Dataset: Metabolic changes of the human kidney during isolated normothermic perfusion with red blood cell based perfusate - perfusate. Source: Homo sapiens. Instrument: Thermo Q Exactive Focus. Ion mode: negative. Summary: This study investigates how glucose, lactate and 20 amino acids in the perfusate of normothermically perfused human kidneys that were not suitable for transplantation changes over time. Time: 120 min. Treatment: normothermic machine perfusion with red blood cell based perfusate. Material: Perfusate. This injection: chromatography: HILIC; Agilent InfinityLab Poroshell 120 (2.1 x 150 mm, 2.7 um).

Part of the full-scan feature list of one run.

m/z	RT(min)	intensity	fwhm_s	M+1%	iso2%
233.061	3.80	3.1e4	20	-	-
200.987	3.80	2.8e4	26	-	-
201.983	3.81	9.4e4	31	-	-
154.881	3.81	5.3e4	43	-	-
439.969	3.82	6.0e4	38	-	-
266.804	3.82	4.1e4	30	-	-
243.135	3.82	3.9e4	35	-	-
212.839	3.82	3.5e4	40	-	-
517.021	3.82	2.8e4	16	-	-
175.964	3.83	7.2e4	23	-	-
270.798	3.83	4.6e4	34	-	-
259.022	3.85	4.1e4	30	-	-
267.036	3.85	4.3e4	27	-	-
189.113	3.86	6.0e4	24	-	-
248.080	3.86	3.5e4	10	-	-
161.935	3.87	1.9e5	28	-	-
237.916	3.87	1.1e5	24	-	-
210.842	3.87	7.1e4	37	-	-
268.801	3.88	6.7e4	32	-	-
437.973	3.88	5.5e4	40	-	-
277.060	3.88	1.4e5	36	-	-
229.119	3.88	7.5e4	49	-	-
265.039	3.88	4.5e4	24	-	-
239.913	3.89	7.7e4	22	-	-
279.057	3.89	5.2e4	33	-	-
217.030	3.89	5.0e4	45	-	-
297.064	3.89	3.3e4	22	-	-
150.886	3.90	1.4e5	50	-	-
162.934	3.90	4.9e4	27	-	-
337.034	3.90	4.1e4	23	-	-
510.981	3.90	2.8e4	15	-	-
261.087	3.90	1.2e5	24	-	-
263.084	3.90	4.4e4	23	-	-
157.944	3.90	3.0e4	23	-	-
152.884	3.91	1.5e5	50	-	-
134.047	3.91	3.2e4	34	-	-
208.845	3.92	5.3e4	41	-	-
157.036	3.93	5.1e4	25	-	-
129.019	3.93	3.9e4	63	-	-
215.033	3.96	1.3e5	49	-	-
335.037	3.96	1.2e5	23	-	-
333.040	3.96	1.2e5	23	-	-
226.996	3.96	8.9e4	47	-	-
113.049	3.96	5.8e4	27	-	-
203.129	3.98	4.9e4	38	-	-
228.993	4.00	3.4e4	41	-	-
126.031	4.02	3.0e4	29	-	-
175.047	4.05	2.4e5	27	-	-
172.073	4.06	3.7e4	28	-	-
117.056	4.06	2.2e5	43	6	-
261.822	4.07	3.0e4	13	-	-
134.938	4.08	3.4e4	17	-	-
380.014	4.10	1.5e5	51	-	-
181.072	4.10	5.0e4	45	-	-
134.936	4.11	3.5e4	11	-	-
200.041	4.13	3.2e4	34	-	-
119.986	4.13	3.1e4	55	-	-
125.024	4.13	2.5e5	28	-	-
138.890	4.15	6.4e4	54	-	-
153.868	4.15	6.6e4	27	-	-
382.010	4.18	1.1e5	51	-	-
209.949	4.18	4.3e4	24	-	-
124.984	4.18	6.8e4	40	-	-
157.976	4.19	8.2e4	40	-	-
201.035	4.20	1.5e5	35	-	-
155.865	4.20	4.2e4	25	-	-
214.022	4.22	6.5e4	32	-	-
134.852	4.23	3.5e4	40	-	-
121.944	4.23	1.8e5	69	-	-
186.077	4.25	4.8e4	33	-	-
178.051	4.26	8.3e4	33	-	-
216.854	4.27	1.0e5	129	-	-
105.019	4.27	3.2e4	3	-	-
136.898	4.29	5.8e4	3	-	-
304.078	4.30	4.3e4	60	-	-
256.994	4.30	2.9e4	18	-	-
130.992	4.31	3.3e4	66	-	-
179.902	4.32	4.0e4	80	-	-
148.970	4.38	3.6e4	103	-	-
177.905	4.40	6.0e4	65	-	-
357.937	4.41	4.0e4	70	-	-
191.858	4.44	2.4e5	84	-	-
143.868	4.45	3.0e4	62	-	-
105.019	4.46	4.1e4	44	-	-
174.887	4.47	4.4e4	70	-	-
239.092	4.49	5.3e4	21	-	-
126.905	4.56	4.6e4	241	-	-
135.045	4.56	4.4e4	423	-	-
319.152	4.59	4.4e4	98	-	-
137.072	4.62	5.0e4	238	-	-
111.020	4.66	1.0e5	335	-	-
99.006	4.68	4.7e4	58	-	-
267.073	4.68	7.1e4	46	-	-
226.057	4.71	8.5e4	45	-	-
193.854	4.71	1.0e5	99	-	-
96.986	4.71	8.2e4	307	-	-
81.046	4.73	6.2e4	235	-	-
163.061	4.73	6.0e4	34	-	-
243.062	4.73	4.9e4	50	-	-
123.056	4.74	2.3e5	328	-	-
172.958	4.83	5.2e4	53	-	-
176.984	4.83	4.2e4	52	-	-
407.033	4.85	6.1e4	84	-	-
127.001	4.85	1.6e5	47	-	-
223.020	4.87	3.4e4	64	-	-
254.015	4.92	2.9e4	71	-	-
220.873	4.97	6.6e4	135	-	-
152.939	5.01	3.4e4	55	-	-
89.002	5.06	3.4e4	6	-	-
210.088	5.08	1.5e5	245	-	-
86.000	5.09	1.1e5	294	-	-
190.859	5.13	9.1e4	203	-	-
105.019	5.13	3.6e4	5	-	-
218.876	5.13	1.9e5	148	-	-
115.040	5.14	1.5e5	49	-	-
147.005	5.14	4.9e4	226	-	-
247.892	5.17	5.3e4	119	-	-
89.047	5.17	4.9e4	14	-	-
89.047	5.18	5.2e4	4	-	-
167.837	5.21	7.8e4	48	-	-
119.069	5.21	2.8e4	35	-	-
105.019	5.22	3.7e4	3	-	-
89.047	5.23	7.4e4	5	-	-
192.856	5.25	6.9e4	198	-	-
147.066	5.26	1.1e5	55	-	-
105.019	5.26	4.5e4	14	-	-
333.131	5.26	3.7e4	183	-	-
89.002	5.27	9.4e4	8	-	-
112.052	5.31	1.0e5	13	-	-
92.034	5.34	3.3e4	1	-	-
92.034	5.37	4.0e4	2	-	-
89.047	5.37	1.6e5	6	-	-
89.001	5.38	1.2e5	2	-	-
175.124	5.38	8.3e4	254	-	-
215.138	5.38	5.7e4	220	-	-
147.056	5.40	4.4e4	116	-	-
89.047	5.41	1.9e5	4	-	-
89.041	5.41	2.8e4	9	-	-
160.954	5.42	9.0e4	266	-	-
89.001	5.43	1.0e5	2	-	-
172.031	5.45	6.0e4	36	-	-
126.998	5.45	3.9e4	37	-	-
89.002	5.47	1.5e5	2	-	-
105.019	5.48	4.4e4	33	-	-
150.075	5.48	4.3e4	250	-	-
183.934	5.48	6.9e4	145	-	-
89.001	5.49	1.9e5	2	-	-
180.078	5.49	6.4e4	221	-	-
235.120	5.49	5.8e4	232	-	-
161.108	5.51	1.2e5	257	-	-
189.140	5.51	1.1e5	278	-	-
89.047	5.51	2.0e5	2	-	-
270.975	5.51	4.8e4	34	-	-
92.034	5.52	3.7e4	4	-	-
186.975	5.52	3.5e4	16	-	-
214.946	5.52	4.8e4	32	-	-
89.002	5.54	2.0e5	5	-	-
213.004	5.55	9.4e4	50	-	-
377.113	5.55	5.6e4	30	-	-
135.027	5.55	1.0e5	44	-	-
89.001	5.56	1.5e5	2	-	-
115.921	5.56	1.0e5	49	-	-
151.061	5.56	6.2e4	65	-	-
174.040	5.56	5.0e4	52	-	-
89.007	5.57	4.0e4	4	-	-
163.008	5.57	4.0e4	241	-	-
162.914	5.57	3.7e4	34	-	-
92.034	5.57	3.6e4	4	-	-
221.012	5.58	1.2e5	36	-	-
251.115	5.58	5.6e4	35	-	-
243.968	5.58	5.5e4	43	-	-
161.072	5.58	5.1e4	233	-	-
276.135	5.58	3.5e4	16	-	-
174.002	5.59	2.0e5	67	-	-
172.088	5.59	1.3e5	323	-	-
148.096	5.59	1.1e5	258	-	-
188.949	5.60	1.8e5	46	-	-
148.980	5.60	1.6e5	56	-	-
202.041	5.60	8.0e4	35	-	-
141.924	5.60	3.1e4	141	-	-
192.998	5.60	3.1e4	19	-	-
186.975	5.60	4.0e4	7	-	-
161.913	5.61	2.6e5	127	-	-
125.001	5.61	1.0e5	50	-	-
171.831	5.61	9.7e4	116	-	-
217.012	5.61	8.4e4	39	-	-
136.899	5.61	3.1e4	29	-	-
164.091	5.62	5.5e4	259	-	-
139.016	5.63	3.0e4	42	-	-
288.986	5.63	2.2e5	38	-	-
167.837	5.63	1.4e5	28	-	-
188.049	5.63	4.1e4	2	-	-
169.834	5.64	1.8e5	124	-	-
253.119	5.64	6.3e4	36	-	-
313.051	5.64	5.8e4	37	-	-
258.997	5.64	5.0e4	41	-	-
378.106	5.64	2.8e4	29	-	-
89.002	5.64	2.2e5	8	-	-
129.017	5.65	1.0e5	89	-	-
159.075	5.65	8.2e4	319	-	-
114.024	5.65	4.7e4	1	-	-
199.998	5.65	3.5e4	20	-	-
162.957	5.66	3.6e4	39	-	-
149.108	5.66	2.7e5	248	-	-
132.035	5.66	3.2e4	10	-	-
157.012	5.67	1.0e5	104	-	-
373.963	5.67	2.8e4	27	-	-
89.046	5.67	1.9e5	3	-	-
89.003	5.67	5.8e4	2	-	-
89.042	5.68	5.1e4	6	-	-
289.986	5.68	3.2e4	12	-	-
115.021	5.68	1.9e5	50	-	-
201.906	5.68	5.9e4	162	-	-
162.982	5.69	6.3e4	478	-	-
239.103	5.69	4.8e4	34	-	-
133.031	5.70	8.5e4	70	-	-
346.944	5.70	3.0e4	12	-	-
89.047	5.70	1.4e5	2	-	-
89.047	5.71	1.9e5	2	-	-
194.093	5.71	5.7e4	225	-	-
173.829	5.71	3.0e4	70	-	-
174.056	5.71	4.9e4	27	-	-
92.034	5.71	3.9e4	7	-	-
118.927	5.71	3.8e4	42	-	-
323.057	5.72	3.8e4	13	-	-
287.990	5.73	7.1e4	35	-	-
186.973	5.74	3.2e4	8	-	-
89.047	5.74	1.7e5	2	-	-
167.837	5.75	1.4e5	3	-	-
145.077	5.76	1.3e5	274	13	-
212.008	5.76	3.3e4	24	-	-
207.089	5.76	3.2e4	14	-	-
150.002	5.77	3.0e4	139	-	-
89.046	5.78	1.5e5	2	-	-
92.034	5.78	4.0e4	3	-	-
89.001	5.78	1.8e5	4	-	-
241.030	5.79	3.7e4	42	-	-
167.837	5.80	1.5e5	3	-	-
89.047	5.81	1.9e5	5	-	-
89.007	5.83	3.2e4	8	-	-
92.034	5.84	4.4e4	3	-	-
89.045	5.85	6.2e4	5	-	-
134.031	5.85	3.6e4	35	-	-
89.002	5.87	1.7e5	6	-	-
191.107	5.87	4.1e4	139	-	-
89.002	5.89	1.7e5	5	-	-
186.975	5.89	3.0e4	8	-	-
174.103	5.90	3.2e4	15	-	-
92.034	5.90	4.1e4	2	-	-
204.924	5.90	3.6e4	147	-	-
150.112	5.90	3.1e4	98	-	-
89.042	5.91	3.4e4	14	-	-
311.070	5.93	5.2e4	35	-	-
92.034	5.93	4.1e4	2	-	-
89.048	5.94	1.1e5	5	-	-
135.031	5.95	3.7e4	7	-	-
224.104	5.95	3.2e4	13	-	-
89.047	5.96	1.4e5	10	-	-
349.074	5.96	1.9e5	191	-	-
92.034	5.96	4.7e4	1	-	-
374.066	5.97	3.3e4	26	-	-
221.104	5.99	2.3e5	271	-	-
89.002	5.99	1.5e5	4	-	-
89.001	5.99	1.2e5	2	-	-
89.042	6.02	3.3e4	12	-	-
186.975	6.02	2.9e4	13	-	-
105.019	6.03	4.1e4	3	-	-
222.108	6.10	2.9e4	15	-	-
158.956	6.12	9.2e4	263	-	-
89.047	6.14	1.2e5	3	-	-
192.078	6.14	4.6e4	242	-	-
131.061	6.16	5.2e4	191	-	-
119.947	6.17	2.5e5	114	-	-
105.019	6.17	4.4e4	9	-	-
89.047	6.18	1.0e5	5	-	-
140.009	6.18	3.1e4	10	-	-
89.047	6.21	1.0e5	3	-	-
116.010	6.21	5.3e4	238	-	-
134.080	6.21	3.8e4	219	-	-
89.002	6.24	1.0e5	4	-	-
105.019	6.24	4.6e4	2	-	-
105.019	6.27	4.3e4	2	-	-
89.047	6.29	9.4e4	7	-	-
105.019	6.30	4.2e4	5	-	-
89.002	6.31	9.1e4	2	-	-
89.001	6.33	7.3e4	2	-	-
344.037	6.35	3.1e4	75	-	-
89.046	6.36	8.1e4	3	-	-
105.019	6.40	3.9e4	3	-	-
89.047	6.41	8.3e4	3	-	-
167.837	6.46	1.4e5	85	-	-
89.046	6.46	5.7e4	1	-	-
89.002	6.47	7.0e4	3	-	-
285.271	6.48	3.3e4	63	-	-
105.019	6.50	3.8e4	3	-	-
105.019	6.53	4.6e4	3	-	-
263.104	6.54	3.8e4	31	-	-
171.947	6.54	2.8e4	79	-	-
155.874	6.54	4.2e4	96	-	-
89.002	6.57	6.6e4	10	-	-
105.019	6.58	4.4e4	1	-	-
105.019	6.67	4.5e4	6	-	-
254.221	6.67	2.8e4	145	-	-
201.057	6.68	1.0e5	41	-	-
207.089	6.71	3.0e4	94	-	-
89.047	6.72	5.8e4	4	-	-
176.984	6.73	3.7e4	67	-	-
184.047	6.74	4.3e4	28	-	-
105.019	6.74	4.6e4	5	-	-
89.002	6.75	5.7e4	5	-	-
104.043	6.77	3.7e4	42	-	-
89.002	6.89	5.4e4	6	-	-
89.047	6.91	4.6e4	7	-	-
297.080	6.93	5.6e4	60	-	-
283.103	6.95	3.4e4	25	-	-
119.001	7.00	2.9e4	12	-	-
89.047	7.03	3.5e4	8	-	-
278.077	7.09	4.6e4	52	-	-
373.061	7.10	7.4e4	59	-	-
166.835	7.13	3.4e4	34	-	-
89.002	7.15	3.3e4	2	-	-
74.033	7.15	3.8e4	182	-	-
140.986	7.18	8.3e4	112	-	-
301.238	7.18	3.3e4	100	-	-
71.014	7.24	1.5e5	20	-	-
276.077	7.24	1.1e5	52	-	-
277.060	7.25	3.4e4	53	-	-
457.137	7.26	4.4e4	33	-	-
248.080	7.27	4.3e4	14	-	-
382.955	7.27	3.4e4	31	-	-
71.014	7.30	1.8e5	4	-	-
89.047	7.30	3.0e4	11	-	-
119.069	7.32	3.0e4	38	-	-
143.991	7.33	5.1e4	78	-	-
116.972	7.33	6.8e4	102	-	-
287.082	7.35	2.9e4	19	-	-
118.969	7.39	3.0e4	70	-	-
417.078	7.39	2.8e4	40	-	-
345.028	7.42	3.1e4	47	-	-
119.069	7.45	3.1e4	7	-	-
119.000	7.47	3.1e4	18	-	-
127.001	7.48	2.5e5	73	-	-
346.025	7.49	9.7e4	52	-	-
319.006	7.49	8.9e4	33	-	-
129.019	7.49	3.5e4	46	-	-
304.977	7.51	3.8e4	43	-	-
105.019	7.54	7.3e4	70	-	-
321.003	7.55	3.2e4	39	-	-
332.084	7.56	1.1e5	70	-	-
187.051	7.57	3.0e4	61	-	-
237.015	7.58	4.5e4	55	-	-
178.991	7.59	2.8e4	18	-	-
395.096	7.60	3.1e4	23	-	-
276.987	7.60	5.6e4	46	-	-
226.065	7.62	6.5e4	39	-	-
283.030	7.62	2.0e5	58	-	-
282.033	7.63	5.9e4	48	-	-
232.105	7.63	3.6e4	30	-	-
279.982	7.65	1.1e5	54	21	-
448.131	7.68	6.5e4	25	-	-
217.878	7.69	3.9e4	59	-	-
280.979	7.69	3.7e4	6	-	-
307.064	7.73	2.9e4	17	-	-
463.093	7.74	7.5e4	37	-	-
361.124	7.75	4.0e4	24	-	-
205.052	7.75	7.9e4	50	-	-
245.028	7.75	3.2e4	31	-	-
368.108	7.76	2.0e5	39	-	-
244.056	7.76	1.3e5	40	-	-
381.101	7.76	7.6e4	57	-	-
466.142	7.76	4.5e4	41	-	-
435.296	7.76	3.5e4	35	-	-
296.992	7.76	3.4e4	46	-	-
118.927	7.77	3.9e4	69	-	-
221.071	7.77	3.6e4	23	-	-
117.019	7.78	6.9e4	34	-	-
265.076	7.78	4.7e4	27	-	-
179.119	7.78	3.5e4	13	-	-
261.059	7.80	1.2e5	54	-	-
547.168	7.80	7.6e4	32	-	-
322.083	7.80	3.2e4	37	-	-
167.083	7.81	4.5e4	48	-	-
403.082	7.81	3.7e4	18	-	-
241.082	7.81	1.5e5	54	-	-
373.152	7.81	3.1e4	36	-	-
374.149	7.85	1.1e5	43	-	-
366.163	7.87	9.9e4	42	-	-
286.025	7.87	3.5e4	47	-	-
85.029	7.88	1.0e5	64	-	-
125.024	7.88	7.8e4	59	-	-
360.122	7.89	1.9e5	41	-	-
441.122	7.89	4.3e4	17	-	-
125.900	7.89	3.8e4	8	-	-
153.017	7.89	1.0e5	65	-	-
219.034	7.89	6.0e4	47	-	-
248.080	7.89	2.9e4	31	-	-
243.048	7.90	3.6e4	40	-	-
348.104	7.90	3.1e4	19	-	-
162.049	7.92	1.2e5	55	-	-
72.993	7.92	4.3e4	56	-	-
